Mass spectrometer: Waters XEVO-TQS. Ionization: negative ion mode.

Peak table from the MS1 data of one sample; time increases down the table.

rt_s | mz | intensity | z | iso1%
278 | 124.195 | 1.6e6 | - | -
278 | 201.662 | 1.6e6 | - | -
278 | 200.381 | 1.2e6 | - | -
278 | 179.703 | 1.2e6 | - | -
280 | 210.945 | 4.4e6 | - | -
280 | 211.137 | 4.1e6 | - | -
280 | 211.265 | 4.0e6 | - | -
280 | 210.625 | 3.9e6 | - | -
280 | 114.912 | 3.7e6 | - | -
280 | 174.965 | 3.0e6 | - | -
280 | 201.534 | 2.4e6 | - | -
280 | 203.070 | 2.3e6 | - | -
280 | 217.859 | 1.6e6 | - | -
280 | 119.009 | 1.5e6 | - | -
280 | 175.221 | 1.2e6 | - | -
280 | 172.788 | 1.0e6 | - | -
280 | 214.914 | 9.6e5 | - | -
283 | 210.753 | 3.6e6 | - | -
283 | 210.817 | 3.3e6 | - | -
288 | 141.738 | 1.2e7 | - | -
288 | 142.250 | 9.1e6 | - | -
288 | 306.396 | 7.6e6 | - | -
288 | 223.749 | 4.4e6 | - | -
288 | 143.146 | 2.5e6 | - | -
291 | 388.912 | 1.2e7 | - | -
291 | 388.720 | 1.2e7 | - | -
291 | 389.169 | 1.2e7 | - | -
291 | 141.994 | 1.1e7 | - | -
291 | 141.802 | 1.1e7 | - | -
291 | 553.296 | 1.1e7 | - | -
291 | 223.429 | 9.4e6 | - | -
291 | 142.186 | 9.4e6 | - | -
291 | 141.674 | 9.2e6 | - | -
291 | 389.233 | 9.0e6 | - | -
291 | 142.314 | 7.6e6 | - | -
291 | 141.610 | 6.6e6 | - | -
291 | 471.298 | 6.2e6 | - | -
291 | 717.734 | 6.2e6 | - | -
291 | 635.484 | 5.9e6 | - | -
291 | 306.588 | 5.4e6 | - | -
291 | 307.036 | 5.4e6 | - | -
291 | 471.362 | 4.7e6 | - | -
291 | 717.478 | 4.6e6 | - | -
291 | 224.069 | 4.5e6 | - | -
291 | 224.133 | 4.4e6 | - | -
291 | 224.005 | 4.2e6 | - | -
291 | 306.780 | 4.1e6 | - | -
291 | 223.813 | 3.9e6 | - | -
291 | 224.261 | 3.5e6 | - | -
291 | 471.682 | 2.8e6 | - | -
294 | 388.848 | 1.2e7 | - | -
294 | 388.592 | 1.2e7 | - | -
294 | 717.286 | 1.2e7 | - | -
294 | 471.170 | 1.2e7 | - | -
294 | 388.784 | 1.1e7 | - | -
294 | 222.404 | 1.1e7 | - | -
294 | 306.332 | 1.1e7 | - | -
294 | 799.087 | 1.1e7 | - | -
294 | 635.292 | 1.0e7 | - | -
294 | 471.234 | 9.8e6 | - | -
294 | 799.151 | 9.3e6 | - | -
294 | 717.350 | 9.2e6 | - | -
294 | 799.215 | 8.6e6 | - | -
294 | 635.356 | 7.6e6 | - | -
294 | 635.420 | 6.6e6 | - | -
294 | 717.414 | 6.5e6 | - | -
294 | 389.297 | 6.5e6 | - | -
294 | 306.460 | 6.3e6 | - | -
294 | 799.279 | 6.1e6 | - | -
294 | 307.164 | 5.9e6 | - | -
294 | 799.343 | 5.4e6 | - | -
294 | 389.361 | 5.3e6 | - | -
294 | 306.716 | 4.9e6 | - | -
294 | 717.606 | 4.5e6 | - | -
294 | 223.941 | 4.4e6 | - | -
294 | 389.425 | 3.7e6 | - | -
294 | 799.407 | 3.3e6 | - | -
294 | 223.685 | 3.2e6 | - | -
296 | 142.122 | 1.1e7 | - | -
296 | 306.908 | 7.0e6 | - | -
296 | 468.161 | 6.9e6 | - | -
296 | 307.100 | 5.1e6 | - | -
296 | 838.131 | 5.1e6 | - | -
296 | 717.798 | 4.5e6 | - | -
296 | 717.990 | 4.4e6 | - | -
296 | 838.067 | 3.9e6 | - | -
296 | 838.003 | 3.8e6 | - | -
296 | 223.877 | 3.8e6 | - | -
296 | 636.060 | 3.7e6 | - | -
296 | 837.811 | 3.7e6 | - | -
296 | 837.619 | 3.7e6 | - | -
296 | 142.378 | 3.3e6 | - | -
299 | 738.665 | 1.2e7 | - | -
299 | 738.409 | 1.1e7 | - | -
299 | 738.985 | 1.0e7 | - | -
299 | 657.055 | 1.0e7 | - | -
299 | 656.863 | 9.1e6 | - | -
299 | 656.799 | 8.2e6 | - | -
299 | 656.479 | 8.1e6 | - | -
299 | 739.049 | 7.5e6 | - | -
299 | 656.351 | 7.4e6 | - | -
299 | 821.169 | 6.7e6 | - | -
299 | 738.281 | 6.4e6 | - | -
299 | 656.287 | 5.7e6 | - | -
299 | 657.311 | 4.8e6 | - | -
302 | 820.593 | 1.2e7 | - | -
302 | 820.977 | 1.1e7 | - | -
302 | 820.849 | 1.1e7 | - | -
302 | 821.041 | 1.1e7 | - | -
302 | 738.793 | 1.0e7 | - | -
302 | 820.657 | 1.0e7 | - | -
302 | 656.735 | 1.0e7 | - | -
302 | 820.721 | 9.9e6 | - | -
302 | 820.785 | 9.9e6 | - | -
302 | 738.857 | 9.8e6 | - | -
302 | 738.729 | 9.7e6 | - | -
302 | 738.921 | 9.5e6 | - | -
302 | 820.913 | 9.4e6 | - | -
302 | 656.927 | 9.3e6 | - | -
302 | 820.337 | 9.1e6 | - | -
302 | 738.473 | 9.0e6 | - | -
302 | 738.601 | 8.9e6 | - | -
302 | 738.537 | 8.1e6 | - | -
302 | 656.607 | 8.1e6 | - | -
302 | 820.273 | 8.1e6 | - | -
302 | 821.105 | 8.0e6 | - | -
302 | 820.529 | 7.7e6 | - | -
302 | 738.345 | 7.6e6 | - | -
302 | 656.671 | 7.4e6 | - | -
302 | 820.465 | 7.3e6 | - | -
302 | 820.401 | 7.2e6 | - | -
302 | 820.209 | 7.0e6 | - | -
302 | 739.177 | 6.9e6 | - | -
302 | 657.119 | 6.5e6 | - | -
302 | 656.415 | 6.3e6 | - | -
302 | 574.739 | 6.1e6 | - | -
302 | 574.611 | 5.6e6 | - | -
302 | 821.233 | 5.6e6 | - | -
302 | 574.995 | 5.4e6 | - | -
302 | 426.617 | 5.4e6 | - | -
302 | 657.183 | 5.3e6 | - | -
302 | 739.241 | 5.0e6 | - | -
302 | 738.217 | 5.0e6 | - | -
302 | 427.001 | 4.7e6 | - | -
302 | 820.145 | 4.5e6 | - | -
302 | 426.809 | 4.3e6 | - | -
302 | 821.489 | 4.1e6 | - | -
302 | 821.297 | 4.0e6 | - | -
302 | 657.247 | 4.0e6 | - | -
302 | 574.355 | 3.9e6 | - | -
302 | 344.614 | 3.5e6 | - | -
302 | 410.869 | 3.4e6 | - | -
302 | 410.677 | 3.2e6 | - | -
304 | 426.937 | 4.8e6 | - | -
304 | 344.934 | 4.2e6 | - | -
304 | 345.190 | 4.1e6 | - | -
304 | 574.675 | 4.0e6 | - | -
304 | 492.550 | 4.0e6 | - | -
304 | 345.126 | 3.3e6 | - | -
304 | 411.061 | 3.1e6 | - | -
304 | 508.616 | 3.0e6 | - | -
304 | 426.489 | 2.8e6 | - | -
304 | 492.678 | 2.8e6 | - | -
304 | 427.257 | 2.5e6 | - | -
307 | 410.613 | 3.9e6 | - | -
307 | 492.742 | 3.6e6 | - | -
307 | 344.550 | 3.2e6 | - | -
309 | 410.485 | 3.3e6 | - | -
312 | 201.086 | 5.8e6 | - | -
312 | 283.222 | 4.4e6 | - | -
312 | 282.838 | 4.0e6 | - | -
312 | 118.817 | 3.9e6 | - | -
312 | 200.637 | 3.9e6 | - | -
312 | 119.201 | 3.5e6 | - | -
312 | 150.701 | 3.3e6 | - | -
312 | 200.509 | 2.8e6 | - | -
312 | 118.881 | 2.8e6 | - | -
312 | 118.561 | 2.4e6 | - | -
312 | 119.073 | 2.4e6 | - | -
315 | 179.126 | 1.1e7 | - | -
315 | 179.062 | 9.4e6 | - | -
315 | 178.742 | 8.0e6 | - | -
315 | 179.318 | 6.5e6 | - | -
315 | 178.550 | 5.1e6 | - | -
315 | 150.957 | 3.9e6 | - | -
315 | 179.447 | 3.7e6 | - | -
315 | 298.906 | 2.2e6 | - | -
315 | 171.188 | 1.8e6 | - | -
315 | 202.942 | 1.4e6 | - | -
317 | 178.998 | 9.7e6 | - | -
317 | 178.934 | 9.5e6 | - | -
317 | 178.806 | 8.9e6 | - | -
317 | 178.870 | 7.9e6 | - | -
317 | 179.254 | 7.1e6 | - | -
317 | 178.678 | 6.5e6 | - | -
317 | 178.614 | 5.3e6 | - | -
317 | 216.642 | 5.1e6 | - | -
317 | 179.382 | 4.5e6 | - | -
317 | 283.094 | 4.3e6 | - | -
317 | 283.030 | 4.0e6 | - | -
317 | 450.302 | 3.7e6 | - | -
317 | 282.774 | 3.2e6 | - | -
317 | 151.149 | 3.1e6 | - | -
317 | 151.085 | 2.9e6 | - | -
317 | 450.942 | 1.1e6 | - | -
320 | 179.190 | 1.0e7 | - | -
320 | 146.731 | 3.9e6 | - | -
320 | 147.179 | 2.8e6 | - | -
320 | 146.987 | 2.8e6 | - | -
320 | 298.714 | 2.4e6 | - | -
320 | 478.019 | 2.3e6 | - | -
320 | 150.509 | 1.9e6 | - | -
320 | 88.918 | 1.5e6 | - | -
320 | 124.003 | 1.4e6 | - | -
323 | 216.707 | 6.6e6 | - | -
323 | 150.637 | 4.2e6 | - | -
323 | 200.829 | 4.0e6 | - | -
323 | 282.646 | 2.7e6 | - | -
323 | 477.827 | 2.4e6 | - | -
323 | 298.778 | 2.3e6 | - | -
323 | 299.098 | 2.1e6 | - | -
323 | 89.174 | 2.0e6 | - | -
323 | 450.750 | 1.3e6 | - | -
323 | 255.886 | 1.0e6 | - | -
325 | 217.219 | 5.3e6 | - | -
325 | 255.310 | 4.4e6 | - | -
325 | 151.021 | 3.3e6 | - | -
325 | 200.573 | 2.6e6 | - | -
325 | 450.494 | 2.4e6 | - | -
325 | 253.261 | 1.9e6 | - | -
325 | 136.232 | 1.4e6 | - | -
325 | 451.390 | 1.2e6 | - | -
325 | 252.749 | 1.2e6 | - | -
328 | 200.701 | 3.2e6 | - | -
328 | 151.213 | 2.9e6 | - | -
328 | 150.765 | 2.7e6 | - | -
328 | 151.341 | 1.9e6 | - | -
328 | 123.939 | 1.5e6 | - | -
328 | 284.118 | 1.3e6 | - | -
328 | 253.005 | 1.2e6 | - | -
328 | 118.689 | 1.2e6 | - | -
328 | 135.655 | 1.0e6 | - | -
328 | 203.006 | 8.6e5 | - | -
331 | 121.122 | 6.2e6 | - | -
331 | 200.958 | 4.2e6 | - | -
331 | 201.150 | 4.1e6 | - | -
331 | 282.710 | 3.4e6 | - | -
331 | 203.070 | 2.0e6 | - | -
331 | 60.235 | 1.3e6 | - | -
331 | 252.877 | 1.1e6 | - | -
331 | 201.854 | 1.0e6 | - | -
333 | 164.914 | 1.2e7 | - | -
333 | 165.042 | 1.2e7 | - | -
333 | 164.786 | 1.2e7 | - | -
333 | 164.658 | 1.2e7 | - | -
333 | 121.250 | 3.7e6 | - | -
333 | 94.936 | 3.1e6 | - | -
333 | 298.970 | 1.8e6 | - | -
333 | 478.723 | 1.5e6 | - | -
333 | 158.703 | 1.4e6 | - | -
333 | 298.394 | 1.4e6 | - | -
333 | 123.683 | 1.2e6 | - | -
333 | 124.131 | 1.2e6 | - | -
333 | 127.973 | 1.1e6 | - | -
333 | 165.618 | 1.0e6 | - | -
333 | 88.854 | 1.0e6 | - | -
336 | 165.106 | 1.1e7 | - | -
336 | 216.835 | 7.8e6 | - | -
336 | 217.091 | 6.8e6 | - | -
336 | 120.994 | 5.3e6 | - | -
336 | 255.374 | 4.7e6 | - | -
336 | 450.109 | 2.8e6 | - | -
336 | 150.573 | 2.5e6 | - | -
336 | 478.659 | 2.3e6 | - | -
336 | 216.386 | 2.1e6 | - | -
336 | 166.002 | 1.9e6 | - | -
336 | 136.680 | 1.0e6 | - | -
336 | 451.326 | 1.0e6 | - | -
336 | 283.734 | 1.0e6 | - | -
336 | 175.093 | 9.3e5 | - | -
338 | 165.234 | 1.2e7 | - | -
338 | 164.465 | 6.3e6 | - | -
338 | 216.514 | 5.8e6 | - | -
338 | 120.802 | 5.4e6 | - | -
338 | 120.930 | 5.3e6 | - | -
338 | 449.853 | 3.9e6 | - | -
338 | 201.342 | 2.9e6 | - | -
338 | 165.746 | 2.1e6 | - | -
338 | 166.130 | 1.7e6 | - | -
338 | 165.490 | 1.6e6 | - | -
338 | 89.110 | 1.6e6 | - | -
338 | 180.343 | 1.5e6 | - | -
338 | 172.468 | 1.2e6 | - | -
338 | 217.923 | 8.3e5 | - | -
341 | 164.722 | 1.0e7 | - | -
341 | 164.529 | 6.6e6 | - | -
341 | 201.022 | 4.5e6 | - | -
341 | 449.981 | 2.6e6 | - | -
341 | 150.829 | 2.5e6 | - | -
341 | 186.937 | 2.0e6 | - | -
341 | 187.129 | 2.0e6 | - | -
341 | 217.795 | 1.9e6 | - | -
341 | 165.810 | 1.6e6 | - | -
341 | 179.895 | 1.5e6 | - | -
341 | 175.157 | 1.5e6 | - | -
341 | 253.069 | 1.3e6 | - | -
341 | 136.936 | 1.2e6 | - | -
341 | 60.107 | 7.4e5 | - | -
344 | 216.578 | 5.3e6 | - | -
344 | 200.765 | 4.3e6 | - | -
344 | 165.426 | 4.3e6 | - | -
344 | 201.214 | 4.1e6 | - | -
344 | 450.366 | 3.3e6 | - | -
344 | 164.401 | 2.8e6 | - | -
344 | 146.923 | 1.9e6 | - | -
344 | 146.603 | 1.8e6 | - | -
344 | 255.694 | 1.7e6 | - | -
344 | 498.375 | 1.4e6 | - | -
344 | 146.539 | 1.2e6 | - | -
344 | 256.334 | 1.1e6 | - | -
346 | 478.211 | 2.1e6 | - | -
346 | 158.960 | 1.7e6 | - | -
346 | 125.732 | 1.6e6 | - | -
346 | 478.851 | 1.4e6 | - | -
346 | 202.046 | 1.1e6 | - | -
346 | 284.054 | 9.8e5 | - | -
346 | 340.965 | 8.4e5 | - | -
346 | 266.833 | 8.1e5 | - | -
349 | 61.963 | 6.6e6 | - | -
349 | 151.277 | 2.1e6 | - | -
349 | 498.823 | 1.5e6 | - | -
349 | 180.151 | 1.4e6 | - | -
349 | 256.206 | 1.4e6 | - | -
349 | 265.105 | 1.1e6 | - | -
349 | 135.975 | 1.1e6 | - | -
349 | 136.040 | 7.0e5 | - | -
352 | 216.963 | 8.5e6 | - | -
352 | 216.899 | 8.4e6 | - | -
352 | 216.771 | 7.3e6 | - | -
352 | 61.899 | 7.0e6 | - | -
352 | 61.643 | 4.9e6 | - | -
352 | 200.894 | 4.1e6 | - | -
352 | 216.450 | 3.9e6 | - | -
352 | 201.278 | 2.8e6 | - | -
352 | 450.430 | 2.6e6 | - | -
352 | 146.667 | 2.6e6 | - | -
352 | 450.558 | 2.2e6 | - | -
352 | 180.023 | 1.1e6 | - | -
352 | 201.726 | 1.0e6 | - | -
354 | 217.283 | 6.5e6 | - | -
354 | 217.155 | 6.5e6 | - | -
354 | 61.835 | 5.8e6 | - | -
354 | 62.091 | 5.7e6 | - | -
354 | 174.965 | 2.2e6 | - | -
354 | 217.859 | 1.2e6 | - | -
354 | 265.041 | 1.0e6 | - | -
354 | 284.246 | 9.1e5 | - | -
354 | 135.655 | 7.9e5 | - | -
357 | 211.009 | 1.1e7 | - | -
357 | 210.881 | 1.0e7 | - | -
357 | 211.201 | 1.0e7 | - | -
357 | 211.073 | 9.9e6 | - | -
357 | 210.817 | 7.9e6 | - | -
357 | 211.265 | 7.3e6 | - | -
357 | 210.945 | 6.7e6 | - | -
357 | 210.753 | 6.7e6 | - | -
357 | 210.625 | 6.1e6 | - | -
357 | 210.689 | 5.3e6 | - | -
357 | 210.497 | 4.9e6 | - | -
357 | 210.561 | 4.6e6 | - | -
357 | 211.585 | 3.6e6 | - | -
357 | 211.713 | 3.1e6 | - | -
357 | 211.457 | 2.6e6 | - | -
357 | 172.788 | 2.1e6 | - | -
357 | 232.647 | 1.9e6 | - | -
357 | 232.839 | 1.9e6 | - | -
357 | 256.014 | 1.9e6 | - | -
357 | 125.668 | 1.6e6 | - | -
357 | 123.747 | 1.6e6 | - | -
357 | 233.031 | 1.5e6 | - | -
357 | 232.967 | 1.2e6 | - | -
357 | 498.887 | 1.2e6 | - | -
357 | 59.786 | 9.6e5 | - | -
360 | 211.329 | 4.6e6 | - | -
360 | 118.753 | 1.8e6 | - | -
360 | 201.790 | 1.5e6 | - | -
360 | 154.926 | 1.4e6 | - | -
360 | 123.811 | 1.3e6 | - | -
362 | 197.052 | 1.5e6 | - | -
362 | 256.270 | 1.2e6 | - | -
362 | 217.731 | 9.2e5 | - | -
362 | 60.171 | 8.2e5 | - | -
365 | 217.027 | 8.2e6 | - | -
365 | 165.298 | 6.6e6 | - | -
365 | 120.866 | 4.6e6 | - | -
365 | 341.285 | 1.3e6 | - | -
365 | 137.064 | 1.1e6 | - | -
365 | 165.938 | 1.0e6 | - | -
367 | 165.362 | 4.9e6 | - | -
367 | 120.738 | 3.7e6 | - | -
